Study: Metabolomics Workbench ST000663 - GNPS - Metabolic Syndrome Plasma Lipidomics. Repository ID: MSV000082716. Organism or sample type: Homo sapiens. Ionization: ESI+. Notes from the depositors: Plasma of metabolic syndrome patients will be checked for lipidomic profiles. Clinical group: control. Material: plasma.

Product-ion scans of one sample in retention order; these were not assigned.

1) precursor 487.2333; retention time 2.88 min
- 88.1123 | 5
- 223.0499 | 4
- 431.1729 | 16
- 487.2340 | 100

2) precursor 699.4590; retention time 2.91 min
- 163.1157 | 3
- 219.1741 | 100
- 231.1765 | 77
- 496.2432 | 4
- 526.1765 | 7
- 551.2338 | 6
- 552.3262 | 8
- 596.3575 | 3
- 608.3740 | 23
- 636.4036 | 5
- 637.4139 | 23
- 637.4882 | 8
- 639.3272 | 23
- 639.4050 | 5
- 639.4318 | 5
- 639.4569 | 15
- 670.0644 | 6
- 699.4641 | 84

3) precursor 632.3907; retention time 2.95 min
- 88.1160 | 7
- 100.1180 | 10
- 102.1285 | 100
- 263.1301 | 4
- 363.3078 | 9
- 460.1667 | 21
- 484.1821 | 16
- 491.3714 | 22
- 496.1948 | 22
- 526.2087 | 29
- 533.2720 | 25
- 570.2142 | 6

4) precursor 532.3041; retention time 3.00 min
- 111.0440 | 4
- 119.0854 | 100
- 120.0888 | 42
- 133.0653 | 25
- 134.0697 | 9
- 135.0802 | 4
- 235.1497 | 8
- 236.1504 | 7
- 237.1644 | 40
- 263.1266 | 13
- 264.1288 | 7
- 279.1164 | 5
- 279.1284 | 4
- 307.1213 | 11
- 308.1282 | 6
- 397.2029 | 4
- 398.2078 | 24
- 412.1869 | 14

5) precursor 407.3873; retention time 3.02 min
- 201.1276 | 24
- 215.1412 | 12
- 223.0584 | 100
- 277.0829 | 84
- 282.0486 | 42
- 389.3518 | 66

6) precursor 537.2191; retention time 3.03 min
- 149.0402 | 5
- 181.0125 | 1
- 211.0150 | 24
- 211.0269 | 11
- 215.0778 | 11
- 221.0892 | 4
- 229.0284 | 25
- 274.9866 | 28
- 281.0456 | 8
- 355.0840 | 2
- 372.9393 | 4
- 390.9561 | 2
- 416.0240 | 8
- 425.0873 | 6
- 435.1531 | 2
- 481.1547 | 100

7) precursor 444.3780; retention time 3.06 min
- 59.0630 | 61
- 177.1145 | 2
- 310.2155 | 31
- 444.3734 | 100

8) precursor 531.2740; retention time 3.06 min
- 81.0328 | 1
- 83.0514 | 1
- 117.0701 | 1
- 119.0858 | 61
- 129.0553 | 1
- 133.0641 | 13
- 135.0784 | 1
- 145.0968 | 1
- 199.1105 | 1
- 235.1476 | 3
- 243.0986 | 3
- 261.1091 | 1
- 263.1250 | 12
- 277.1019 | 1
- 307.1162 | 3
- 397.1989 | 11
- 411.1734 | 7
- 531.2710 | 100

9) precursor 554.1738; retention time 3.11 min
- 73.0492 | 4
- 207.0260 | 4
- 207.0367 | 8
- 223.0634 | 40
- 225.0358 | 9
- 266.9981 | 25
- 281.0524 | 35
- 285.0122 | 7
- 297.0837 | 8
- 299.0570 | 3
- 315.0953 | 4
- 341.0195 | 5
- 355.0693 | 91
- 371.0998 | 100
- 373.0799 | 3
- 519.1440 | 5
- 537.1596 | 12
- 554.1795 | 18

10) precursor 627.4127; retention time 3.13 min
- 165.1028 | 1
- 167.0696 | 2
- 203.1408 | 2
- 219.1748 | 100
- 433.3616 | 2
- 434.3730 | 5
- 434.3870 | 5
- 523.2060 | 1
- 610.4055 | 16
- 610.4316 | 3
- 627.4116 | 53

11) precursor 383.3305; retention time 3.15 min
- 81.0708 | 2
- 277.1160 | 2
- 323.2247 | 100
- 323.2626 | 1
- 324.2265 | 2
- 341.2372 | 36
- 359.2567 | 2
- 365.3259 | 1
- 383.3308 | 86

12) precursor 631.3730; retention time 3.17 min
- 59.0614 | 5
- 59.0739 | 2
- 505.9795 | 10
- 511.1638 | 4
- 571.3477 | 4
- 595.9360 | 3
- 631.3717 | 100

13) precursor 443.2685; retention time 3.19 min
- 98.9740 | 1
- 191.0187 | 3
- 309.2122 | 53
- 323.2239 | 100
- 327.2162 | 17
- 341.2387 | 53
- 364.2773 | 4
- 383.2449 | 31
- 401.2504 | 15
- 443.2622 | 56

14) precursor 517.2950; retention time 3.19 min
- 119.0855 | 100
- 133.0656 | 29
- 220.1220 | 14
- 235.1492 | 90
- 237.1620 | 39
- 237.1721 | 15
- 247.1339 | 8
- 323.2294 | 13
- 397.1876 | 5
- 397.2030 | 15
- 457.2985 | 16
- 473.3553 | 32
- 517.2958 | 69

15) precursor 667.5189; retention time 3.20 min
- 184.0736 | 1
- 309.2101 | 32
- 323.2260 | 42
- 327.2179 | 9
- 341.2363 | 18
- 345.2355 | 1
- 353.2308 | 1
- 359.2422 | 3
- 382.2656 | 1
- 383.2459 | 7
- 607.4155 | 1
- 607.4890 | 18
- 607.5118 | 6
- 625.5014 | 4
- 649.4192 | 1
- 665.3570 | 1
- 667.5153 | 100

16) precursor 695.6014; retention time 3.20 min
- 350.3044 | 1
- 351.3074 | 100
- 355.2148 | 2
- 369.3170 | 2
- 580.5288 | 1
- 635.4509 | 14
- 695.5979 | 26

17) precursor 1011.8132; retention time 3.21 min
- 309.2096 | 3
- 327.2198 | 2
- 383.2448 | 2
- 401.2552 | 1
- 635.4907 | 2
- 653.4958 | 2
- 667.5170 | 90
- 685.5237 | 4
- 727.5323 | 13
- 951.7853 | 4
- 1011.8085 | 100

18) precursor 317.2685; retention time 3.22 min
- 59.0646 | 8
- 196.9155 | 100
- 256.9668 | 88
- 257.1433 | 53
- 282.2493 | 55
- 287.1440 | 37
- 299.2714 | 19
- 300.1412 | 19

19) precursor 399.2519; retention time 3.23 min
- 55.0588 | 5
- 139.0945 | 14
- 143.0108 | 7
- 199.0723 | 51
- 299.1595 | 100
- 341.1872 | 45

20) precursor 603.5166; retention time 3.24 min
- 166.0178 | 1
- 219.1716 | 1
- 220.1729 | 4
- 323.2752 | 29
- 384.1848 | 2
- 385.1994 | 3
- 439.2085 | 6
- 457.2096 | 3
- 585.4647 | 3
- 585.5126 | 4
- 601.6040 | 1
- 603.5094 | 100

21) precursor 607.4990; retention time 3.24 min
- 165.0917 | 8
- 262.9799 | 4
- 323.2258 | 100
- 341.2316 | 51
- 341.2448 | 18
- 345.2228 | 6
- 431.3873 | 29
- 572.4604 | 3
- 607.4901 | 86

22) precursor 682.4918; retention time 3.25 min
- 324.1693 | 2
- 324.1873 | 15
- 327.2756 | 2
- 327.2940 | 8
- 337.2578 | 4
- 337.2764 | 3
- 338.1965 | 18
- 338.2088 | 4
- 356.2097 | 7
- 398.2197 | 5
- 412.2311 | 6
- 416.2252 | 5
- 430.2482 | 17
- 608.4637 | 10
- 624.3734 | 3
- 664.4788 | 15
- 665.3342 | 5
- 682.4954 | 100

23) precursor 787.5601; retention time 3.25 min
- 184.0747 | 1
- 309.2072 | 11
- 327.2203 | 5
- 383.2357 | 1
- 383.2514 | 2
- 401.2520 | 1
- 401.2707 | 1
- 441.8570 | 1
- 443.2649 | 67
- 461.2806 | 4
- 607.5032 | 2
- 635.4943 | 11
- 653.5049 | 4
- 667.5103 | 12
- 667.5347 | 5
- 727.3691 | 3
- 727.5317 | 38
- 787.5561 | 100

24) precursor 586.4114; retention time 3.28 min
- 119.0862 | 25
- 133.1015 | 2
- 135.0825 | 6
- 147.1167 | 2
- 189.1677 | 3
- 273.2584 | 7
- 281.1424 | 4
- 289.2535 | 11
- 297.2450 | 2
- 302.3046 | 4
- 368.2202 | 2
- 435.3134 | 2
- 483.2523 | 2
- 484.2505 | 4
- 526.2617 | 3
- 569.3813 | 100
- 569.4337 | 3
- 586.4138 | 31

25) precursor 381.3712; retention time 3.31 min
- 59.0614 | 13
- 154.9285 | 11
- 172.9427 | 75
- 173.1005 | 15
- 214.9879 | 38
- 240.9954 | 9
- 260.9621 | 28
- 364.3162 | 33
- 381.3714 | 100

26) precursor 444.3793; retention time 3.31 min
- 59.0625 | 57
- 98.9753 | 5
- 309.2146 | 9
- 310.2192 | 12
- 323.2279 | 9
- 324.2237 | 11
- 324.2381 | 35
- 328.2260 | 24
- 342.2364 | 21
- 381.3926 | 13
- 384.2551 | 18
- 444.3780 | 100

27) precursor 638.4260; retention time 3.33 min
- 59.0628 | 23
- 165.0303 | 1
- 354.1875 | 1
- 526.2002 | 3
- 578.1740 | 2
- 581.2629 | 1
- 582.2510 | 4
- 582.2855 | 3
- 596.1862 | 2
- 621.2904 | 5
- 621.3226 | 4
- 638.4273 | 100

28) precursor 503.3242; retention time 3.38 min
- 59.0625 | 32
- 118.0860 | 5
- 309.2103 | 39
- 323.2260 | 100
- 327.2180 | 18
- 338.9647 | 8
- 341.2320 | 37
- 341.2448 | 11
- 355.0055 | 8
- 357.0133 | 11
- 383.2446 | 63
- 401.2644 | 7
- 443.2481 | 5
- 443.2715 | 56
- 443.3110 | 10
- 467.3741 | 7
- 485.3609 | 20
- 503.3256 | 29

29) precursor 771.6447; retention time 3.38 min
- 184.0721 | 21
- 227.1600 | 46
- 386.2216 | 22
- 386.3485 | 7
- 413.2709 | 100
- 667.3561 | 59
- 685.3407 | 40
- 711.2915 | 30
- 711.3536 | 20
- 711.3856 | 10
- 754.4802 | 10
- 771.6434 | 21

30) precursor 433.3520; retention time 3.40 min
- 119.0849 | 35
- 120.0902 | 22
- 136.0840 | 11
- 166.0502 | 19
- 274.9777 | 10
- 284.9962 | 16
- 319.2811 | 13
- 321.0381 | 15
- 327.0107 | 17
- 328.9589 | 18
- 341.3024 | 29
- 373.2784 | 19
- 397.3352 | 24
- 415.2166 | 11
- 415.3474 | 100
- 416.2155 | 90
- 416.2544 | 50
- 416.3247 | 10

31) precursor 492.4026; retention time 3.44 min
- 59.0626 | 3
- 102.1286 | 100
- 251.0491 | 26
- 269.1556 | 3
- 307.1115 | 31
- 324.9860 | 3
- 325.2061 | 2
- 325.2221 | 2
- 363.1699 | 75
- 378.3322 | 3
- 419.2381 | 46
- 475.1765 | 2
- 475.2488 | 4
- 475.2946 | 66

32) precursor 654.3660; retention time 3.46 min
- 165.0304 | 1
- 353.1874 | 6
- 525.2142 | 3
- 581.2740 | 14
- 637.3385 | 100
- 654.3635 | 14

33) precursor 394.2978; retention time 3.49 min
- 149.0233 | 35
- 150.0270 | 28
- 151.0282 | 13
- 152.0311 | 25
- 195.1230 | 46
- 229.9304 | 33
- 394.2925 | 100

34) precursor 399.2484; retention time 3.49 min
- 57.0707 | 3
- 199.0692 | 10
- 216.9535 | 7
- 256.9670 | 50
- 274.9754 | 12
- 299.1629 | 29
- 338.9688 | 81
- 399.2475 | 100

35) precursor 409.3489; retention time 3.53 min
- 57.0720 | 1
- 71.0868 | 4
- 113.1319 | 5
- 121.0247 | 1
- 149.0237 | 100
- 150.0260 | 45
- 167.0329 | 11
- 168.0349 | 8
- 262.1514 | 2
- 279.1611 | 3
- 280.1641 | 8
- 323.0714 | 2
- 349.2433 | 1
- 391.2895 | 2
- 392.2211 | 1
- 392.2858 | 51
- 409.3482 | 22

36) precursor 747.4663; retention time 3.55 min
- 184.0802 | 4
- 276.0947 | 14
- 294.1183 | 9
- 365.3224 | 8
- 382.1545 | 7
- 400.1487 | 10
- 488.1726 | 6
- 506.1583 | 6
- 506.1941 | 54
- 544.2230 | 8
- 562.2484 | 34
- 600.3040 | 18
- 618.3185 | 100
- 674.3849 | 33
- 687.2910 | 5
- 730.3314 | 5
- 730.4431 | 36
- 747.4698 | 63

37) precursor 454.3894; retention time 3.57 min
- 67.0523 | 1
- 85.1145 | 1
- 127.1097 | 1
- 141.0996 | 4
- 149.0237 | 13
- 163.1419 | 2
- 189.0153 | 2
- 219.2115 | 2
- 221.2248 | 4
- 235.2394 | 1
- 235.2501 | 2
- 279.2292 | 6
- 301.1376 | 4
- 383.3571 | 2
- 401.3474 | 5
- 413.2650 | 100
- 419.3515 | 13
- 437.3658 | 4

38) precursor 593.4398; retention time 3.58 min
- 57.0725 | 3
- 87.0452 | 2
- 89.0621 | 8
- 97.1083 | 1
- 117.0885 | 3
- 133.0868 | 7
- 177.1100 | 2
- 184.0730 | 1
- 279.2304 | 5
- 323.2326 | 2
- 558.4529 | 2
- 575.3296 | 9
- 576.4659 | 7
- 584.9285 | 40
- 593.4382 | 100

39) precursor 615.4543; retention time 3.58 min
- 133.0831 | 4
- 298.1094 | 7
- 299.2656 | 14
- 317.2596 | 6
- 481.2292 | 11
- 495.2237 | 9
- 499.2157 | 2
- 529.2388 | 2
- 555.2524 | 7
- 571.2324 | 7
- 615.4500 | 100

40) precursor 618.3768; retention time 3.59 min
- 88.1130 | 55
- 149.0343 | 1
- 167.0315 | 4
- 211.0958 | 3
- 228.2738 | 2
- 320.2240 | 4
- 601.4730 | 11
- 618.3810 | 100

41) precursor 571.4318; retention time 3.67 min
- 133.0855 | 16
- 177.1111 | 5
- 213.0445 | 3
- 221.1380 | 13
- 301.2120 | 5
- 322.9033 | 6
- 413.2695 | 32
- 429.9802 | 4
- 433.3361 | 7
- 446.0219 | 8
- 465.2371 | 9
- 511.2810 | 14
- 518.4572 | 14
- 529.0691 | 21
- 535.1995 | 5
- 536.3461 | 10
- 562.9203 | 34
- 571.4270 | 100

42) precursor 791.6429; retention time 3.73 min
- 184.0742 | 19
- 219.1731 | 9
- 323.2246 | 40
- 341.2378 | 18
- 383.3549 | 5
- 391.2866 | 12
- 397.2621 | 28
- 401.1932 | 37
- 401.3611 | 6
- 415.2728 | 27
- 433.2368 | 25
- 433.3640 | 9
- 489.3053 | 6
- 663.5185 | 44
- 681.5314 | 61
- 718.4815 | 7
- 755.5685 | 100
- 773.5466 | 11

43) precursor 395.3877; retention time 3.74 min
- 55.0585 | 20
- 71.0860 | 12
- 97.1056 | 81
- 123.1215 | 61
- 149.0200 | 100
- 150.0270 | 75
- 151.0327 | 17
- 167.1447 | 53
- 195.1226 | 76
- 247.2376 | 64
- 293.2871 | 47
- 303.1686 | 24
- 359.3652 | 26
- 377.3689 | 27

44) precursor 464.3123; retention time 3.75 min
- 57.0715 | 4
- 119.0874 | 9
- 149.0645 | 7
- 181.0235 | 55
- 237.1610 | 48
- 271.0353 | 9
- 361.0272 | 21
- 423.3273 | 55
- 429.0924 | 18
- 447.2760 | 100
- 447.2926 | 97
- 464.3094 | 77

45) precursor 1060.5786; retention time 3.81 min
- 149.0249 | 1
- 279.1508 | 2
- 391.2850 | 11
- 541.1741 | 1
- 597.2288 | 6
- 653.2798 | 100
- 670.3056 | 34
- 702.4274 | 1
- 1000.3832 | 2
- 1000.5618 | 2
- 1060.5867 | 14

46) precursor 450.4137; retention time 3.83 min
- 59.0633 | 100
- 60.0637 | 9
- 60.0834 | 9
- 89.0654 | 3
- 149.0275 | 6
- 151.0967 | 20
- 211.1370 | 3
- 267.0008 | 8
- 281.0428 | 3
- 281.0594 | 6
- 341.0517 | 45
- 347.3170 | 88
- 415.3460 | 25
- 415.3640 | 6
- 433.1581 | 20
- 433.3813 | 28
- 433.4023 | 7
- 450.4095 | 28

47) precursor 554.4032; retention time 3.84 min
- 129.0546 | 6
- 207.0250 | 9
- 223.0688 | 32
- 225.0421 | 8
- 266.9953 | 12
- 281.0526 | 18
- 297.0738 | 10
- 299.0557 | 12
- 355.0710 | 89
- 371.0997 | 100
- 385.2986 | 64
- 403.3013 | 56
- 429.0947 | 8
- 494.2285 | 7
- 519.3581 | 7
- 537.1568 | 12
- 537.3661 | 15
- 537.3834 | 39

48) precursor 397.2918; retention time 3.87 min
- 88.1152 | 3
- 98.9752 | 4
- 149.0251 | 24
- 150.0276 | 16
- 155.0320 | 16
- 173.0412 | 37
- 191.0574 | 5
- 214.9602 | 6
- 216.9520 | 7
- 230.9759 | 3
- 250.0855 | 7
- 256.9644 | 23
- 262.1524 | 3
- 285.1665 | 10
- 341.2341 | 10
- 379.2971 | 5
- 380.2146 | 16
- 397.2953 | 100

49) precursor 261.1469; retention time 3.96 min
- 71.9566 | 4
- 98.9757 | 100
- 99.9788 | 13
- 116.9829 | 10
- 140.0017 | 11
- 141.0071 | 5
- 141.0373 | 4
- 158.9953 | 39
- 159.0374 | 5
- 160.0030 | 25
- 160.0338 | 19
- 177.0067 | 6
- 178.0439 | 10
- 200.0184 | 11
- 200.0583 | 3
- 201.0052 | 5
- 201.0509 | 6
- 201.0657 | 3

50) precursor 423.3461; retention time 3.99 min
- 85.1042 | 5
- 149.0242 | 18
- 157.1147 | 3
- 161.0979 | 4
- 172.9418 | 8
- 208.9870 | 5
- 214.9922 | 13
- 233.0100 | 4
- 258.9969 | 6
- 302.9598 | 5
- 319.0065 | 5
- 337.0485 | 10
- 363.0251 | 3
- 388.3331 | 7
- 405.2592 | 7
- 405.3387 | 21
- 405.3672 | 4
- 423.3445 | 100

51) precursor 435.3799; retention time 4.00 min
- 83.0556 | 14
- 88.1118 | 15
- 95.0878 | 10
- 147.0227 | 13
- 165.0305 | 66
- 183.0430 | 100
- 184.0726 | 42
- 229.0069 | 47
- 318.9662 | 9

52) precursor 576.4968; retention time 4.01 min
- 81.0709 | 3
- 123.1174 | 3
- 137.1333 | 5
- 243.2088 | 3
- 261.2233 | 3
- 279.2310 | 65
- 305.2474 | 2
- 375.3246 | 3
- 429.3773 | 4
- 433.3214 | 2
- 447.3548 | 4
- 449.3622 | 2
- 471.3781 | 3
- 523.4434 | 8
- 541.4596 | 11
- 559.3173 | 6
- 559.4680 | 100
- 576.4940 | 88

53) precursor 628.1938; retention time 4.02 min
- 73.0488 | 4
- 207.0323 | 5
- 223.0621 | 26
- 241.0715 | 3
- 266.9986 | 18
- 268.9794 | 3
- 281.0501 | 18
- 285.0131 | 6
- 297.0821 | 7
- 299.0608 | 5
- 341.0150 | 14
- 355.0695 | 100
- 371.1017 | 90
- 429.0880 | 14
- 445.1211 | 24
- 593.1589 | 7
- 611.1686 | 5
- 628.1980 | 44

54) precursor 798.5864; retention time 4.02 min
- 113.1322 | 3
- 149.0232 | 20
- 167.0344 | 7
- 184.0739 | 2
- 261.1496 | 4
- 279.1585 | 10
- 391.2833 | 100
- 408.3130 | 3
- 780.5472 | 6

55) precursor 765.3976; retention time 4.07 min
- 135.0219 | 1
- 238.0231 | 2
- 294.0871 | 2
- 322.1231 | 2
- 378.1799 | 5
- 486.1389 | 4
- 496.2664 | 2
- 540.4677 | 1
- 542.2068 | 27
- 659.3822 | 2
- 659.4531 | 1
- 663.1187 | 1
- 705.3198 | 1
- 721.3615 | 2
- 748.3691 | 100
- 765.3987 | 17

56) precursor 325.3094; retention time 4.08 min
- 83.0898 | 16
- 93.0693 | 4
- 95.0866 | 10
- 97.1037 | 12
- 116.9625 | 3
- 117.0222 | 24
- 159.0332 | 3
- 173.1285 | 13
- 177.0511 | 10
- 180.1747 | 37
- 191.1785 | 7
- 208.1700 | 100
- 220.9570 | 15
- 226.1770 | 51
- 238.1187 | 4
- 264.9491 | 12
- 308.1595 | 9
- 308.2527 | 18

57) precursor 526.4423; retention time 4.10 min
- 88.1150 | 31
- 89.0617 | 11
- 121.0997 | 2
- 133.0833 | 22
- 136.0663 | 24
- 177.1082 | 28
- 240.9791 | 14
- 327.2021 | 100
- 385.2570 | 4
- 413.2627 | 18
- 415.0363 | 14
- 473.4394 | 8
- 509.4019 | 10
- 509.4193 | 42

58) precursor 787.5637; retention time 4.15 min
- 173.0486 | 3
- 184.0718 | 14
- 285.1652 | 9
- 303.1764 | 3
- 396.2894 | 8
- 396.3217 | 3
- 397.2424 | 8
- 397.2927 | 100
- 413.2771 | 2
- 415.3003 | 38
- 563.3236 | 3
- 725.3925 | 2
- 727.4074 | 13
- 727.4542 | 5
- 769.5529 | 13
- 787.5676 | 97

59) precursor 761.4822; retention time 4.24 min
- 179.1048 | 5
- 184.0730 | 6
- 219.1737 | 81
- 371.1887 | 5
- 371.2386 | 2
- 617.4167 | 3
- 632.3354 | 3
- 655.3713 | 2
- 674.4196 | 3
- 688.3771 | 4
- 699.3807 | 2
- 701.3632 | 2
- 701.3933 | 3
- 701.4268 | 3
- 744.4496 | 12
- 744.4855 | 3
- 759.1149 | 2
- 761.4835 | 100

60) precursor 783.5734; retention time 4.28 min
- 184.0712 | 13
- 185.0746 | 2
- 393.2964 | 78
- 413.2629 | 40
- 594.5273 | 1
- 640.3298 | 2
- 663.5528 | 3
- 686.4039 | 2
- 722.4469 | 2
- 723.3701 | 2
- 723.4012 | 2
- 723.4365 | 7
- 723.4567 | 2
- 723.5759 | 2
- 723.6195 | 2
- 739.4089 | 2
- 766.4250 | 2
- 783.5706 | 100
